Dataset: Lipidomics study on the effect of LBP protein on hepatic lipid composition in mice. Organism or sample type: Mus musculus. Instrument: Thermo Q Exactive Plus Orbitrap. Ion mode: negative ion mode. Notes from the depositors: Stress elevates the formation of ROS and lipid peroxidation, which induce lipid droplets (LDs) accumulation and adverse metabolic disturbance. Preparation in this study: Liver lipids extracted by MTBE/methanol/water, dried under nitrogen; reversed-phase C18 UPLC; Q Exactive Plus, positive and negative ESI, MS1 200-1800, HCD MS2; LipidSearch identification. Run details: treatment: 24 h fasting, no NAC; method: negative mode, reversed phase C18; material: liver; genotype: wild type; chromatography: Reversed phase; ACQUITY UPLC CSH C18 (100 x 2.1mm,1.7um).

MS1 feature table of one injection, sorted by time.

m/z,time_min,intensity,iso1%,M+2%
929.6944,13.40,2.2e5,-,-
217.0136,13.40,1.4e5,-,-
787.5424,13.40,7.9e4,-,-
1028.7694,13.43,4.4e5,67,34
767.5425,13.43,2.6e5,-,-
728.6403,13.43,2.0e5,66,64
738.5084,13.43,1.1e5,48,-
997.6835,13.43,1.1e5,-,-
845.6754,13.43,9.6e4,-,-
242.1759,13.43,8.7e4,-,-
232.9312,13.43,7.5e4,-,-
1211.7481,13.43,7.5e4,74,-
832.6637,13.43,6.4e4,-,-
1032.7569,13.45,2.2e5,94,40
729.5418,13.45,1.6e5,-,-
718.6143,13.45,1.5e5,-,-
734.6308,13.45,1.5e5,-,-
940.7988,13.45,1.4e5,78,-
693.6943,13.45,1.3e5,-,-
737.6493,13.45,1.2e5,-,-
727.5438,13.45,1.2e5,-,-
764.5218,13.45,1.1e5,-,-
792.5439,13.45,9.0e4,-,-
1213.7647,13.45,7.2e4,-,-
267.1965,13.45,6.4e4,-,-
781.5095,13.45,6.3e4,-,-
328.2361,13.45,5.8e4,-,-
978.7533,13.45,5.8e4,-,-
833.5147,13.45,5.5e4,-,-
774.5268,13.47,1.9e5,43,-
809.6044,13.47,1.5e5,-,-
660.5528,13.47,9.1e4,-,-
832.6051,13.47,6.4e4,-,-
1463.9600,13.47,6.3e4,-,-
836.5385,13.47,6.1e4,-,-
215.0216,13.49,6.7e4,-,-
257.1756,13.49,6.2e4,-,-
241.1442,13.49,5.6e4,-,-
941.6952,13.54,3.8e5,53,21
1009.6836,13.54,1.6e5,51,-
811.5334,13.54,1.4e5,-,-
1123.7793,13.54,9.8e4,-,-
826.6319,13.54,9.5e4,-,-
1077.6695,13.54,6.7e4,63,-
1145.6558,13.54,5.4e4,-,-
885.5509,13.56,2.0e5,41,20
361.1635,13.56,2.0e5,-,-
863.6765,13.56,1.4e5,48,-
435.8938,13.56,1.1e5,-,-
333.1353,13.56,8.4e4,-,-
396.8909,13.56,7.2e4,-,-
813.6844,13.56,5.8e4,-,-
877.6591,13.56,5.5e4,-,-
287.2227,13.56,5.5e4,-,-
706.6371,13.59,3.6e5,-,-
367.9064,13.59,2.2e5,-,-
696.6080,13.59,1.6e5,-,-
378.9181,13.59,1.5e5,-,-
311.2016,13.59,1.2e5,-,-
503.8813,13.59,7.3e4,-,-
276.0519,13.59,6.2e4,-,-
214.9972,13.59,6.0e4,-,-
733.6460,13.61,4.3e5,49,-
648.6303,13.61,3.6e5,48,-
730.5554,13.61,2.0e5,52,-
728.5585,13.61,1.9e5,-,-
788.6438,13.61,1.0e5,-,-
1059.7650,13.61,9.8e4,77,-
960.7453,13.61,9.3e4,85,-
793.5540,13.61,8.5e4,-,-
1004.7716,13.61,7.5e4,69,-
848.6772,13.61,6.7e4,-,-
714.5084,13.61,6.0e4,-,-
776.5423,13.63,1.4e5,51,-
942.8143,13.63,8.4e4,-,-
722.6310,13.63,7.7e4,-,-
986.7593,13.63,6.7e4,74,-
1208.7218,13.63,5.4e4,-,-
1009.7491,13.65,2.8e5,71,26
983.7335,13.65,5.9e4,83,-
794.5974,13.68,9.3e5,61,20
719.6308,13.68,1.8e5,-,-
683.6299,13.68,1.5e5,-,-
750.5262,13.68,1.0e5,-,-
702.5420,13.68,9.8e4,-,-
704.5394,13.68,9.1e4,-,-
229.1442,13.68,7.3e4,-,-
768.5469,13.68,6.2e4,-,-
1028.7707,13.70,3.5e5,64,22
622.6152,13.70,2.2e5,-,-
857.6752,13.70,1.3e5,-,-
738.6608,13.70,1.1e5,59,-
924.7089,13.70,5.9e4,-,-
811.6237,13.73,3.1e5,52,17
801.5959,13.73,1.7e5,47,-
879.6120,13.73,1.6e5,69,-
925.6034,13.73,1.0e5,-,-
765.6183,13.73,5.8e4,-,-
723.6264,13.75,9.8e5,46,-
774.6244,13.75,6.7e5,47,11
820.6137,13.75,6.5e5,69,24
745.6461,13.75,9.5e4,64,-
702.6179,13.77,6.4e5,43,38
780.6352,13.77,4.8e5,46,-
826.6245,13.77,3.5e5,61,24
729.6376,13.77,3.3e5,45,-
1054.7859,13.77,1.1e5,73,-
751.6595,13.77,6.4e4,-,-
1035.7657,13.80,1.5e5,79,32
762.5266,13.82,1.9e5,67,-
223.1336,13.82,9.1e4,-,-
734.6305,13.82,7.7e4,-,-
784.6247,13.82,7.5e4,-,-
806.4983,13.82,7.3e4,-,-
719.6305,13.84,8.1e5,59,17
716.5391,13.84,4.1e5,64,27
714.5412,13.84,3.7e5,52,-
724.6484,13.84,3.2e5,39,-
1316.2401,13.84,2.9e5,99,47
1306.2125,13.84,2.7e5,87,54
722.6302,13.84,2.4e5,-,-
792.6026,13.84,2.2e5,46,-
779.5369,13.84,1.8e5,58,-
928.7995,13.84,1.7e5,81,-
718.6465,13.84,1.7e5,-,-
775.5418,13.84,1.3e5,-,-
900.7693,13.84,1.2e5,66,-
766.6561,13.84,1.1e5,-,-
708.6141,13.84,1.1e5,-,-
734.5377,13.84,7.8e4,-,-
211.0972,13.84,7.6e4,-,-
843.5285,13.84,7.3e4,-,-
843.6868,13.84,6.8e4,-,-
735.5415,13.84,6.4e4,-,-
858.5258,13.84,6.1e4,-,-
830.4969,13.84,5.6e4,-,-
924.5031,13.84,5.4e4,-,-
870.7037,13.87,3.2e5,70,-
710.6327,13.87,2.0e5,-,-
769.5089,13.87,1.1e5,72,37
788.5233,13.87,8.2e4,-,-
855.5953,13.89,9.7e4,-,-
828.5741,13.89,9.4e4,-,-
759.4796,13.89,6.0e4,-,-
1046.7745,13.91,1.5e5,53,-
786.6390,13.91,7.5e4,43,-
890.6860,13.93,1.7e5,60,-
708.6438,13.96,1.2e5,-,-
820.6151,13.96,7.0e4,60,-
1004.7706,13.98,3.8e5,61,21
682.5918,13.98,1.9e5,-,-
555.4784,13.98,1.7e5,37,-
916.7031,13.98,6.9e4,53,-
578.8695,13.98,5.8e4,-,-
713.5754,14.00,1.0e6,42,11
265.1478,14.00,8.0e5,12,3
248.9611,14.00,4.9e5,4,-
712.5788,14.00,2.3e5,-,-
659.5399,14.00,1.8e5,48,-
723.4885,14.00,1.4e5,70,-
374.9065,14.00,9.3e4,-,-
781.5631,14.00,8.7e4,57,-
669.5688,14.00,8.1e4,-,-
1085.7800,14.00,7.4e4,78,47
394.8907,14.00,7.2e4,-,-
362.9407,14.00,7.0e4,-,-
664.6260,14.00,6.7e4,-,-
294.9507,14.00,6.1e4,-,-
779.5991,14.03,2.1e5,59,-
955.7108,14.03,6.4e4,60,-
887.7231,14.05,3.8e5,58,18
1030.7861,14.05,1.9e5,59,25
708.6515,14.10,1.5e5,54,-
710.6197,14.10,6.9e4,-,-
678.6413,14.15,7.7e5,50,-
668.6127,14.15,1.7e5,53,-
792.6192,14.15,7.1e4,76,-
724.6268,14.15,6.5e4,-,-
980.7716,14.17,6.5e4,53,-
672.6083,14.19,6.7e5,45,37
652.6256,14.19,4.4e5,41,-
699.6259,14.19,4.0e5,46,12
750.6231,14.19,3.6e5,47,14
796.6133,14.19,3.4e5,61,22
642.5962,14.19,1.0e5,-,-
710.6233,14.24,7.2e5,-,-
737.6439,14.24,4.0e5,-,-
788.6414,14.24,2.6e5,50,-
726.6603,14.29,1.9e5,56,-
1344.2727,14.31,1.1e6,101,48
1334.2441,14.31,4.8e5,92,63
452.9228,14.31,4.7e5,-,-
520.9095,14.31,4.2e5,-,-
384.9353,14.31,4.2e5,-,-
728.5553,14.31,3.9e5,58,109
776.5415,14.31,3.7e5,55,-
738.6610,14.31,3.5e5,58,-
736.6467,14.31,3.2e5,-,-
806.6225,14.31,2.9e5,64,-
722.6310,14.31,2.8e5,47,-
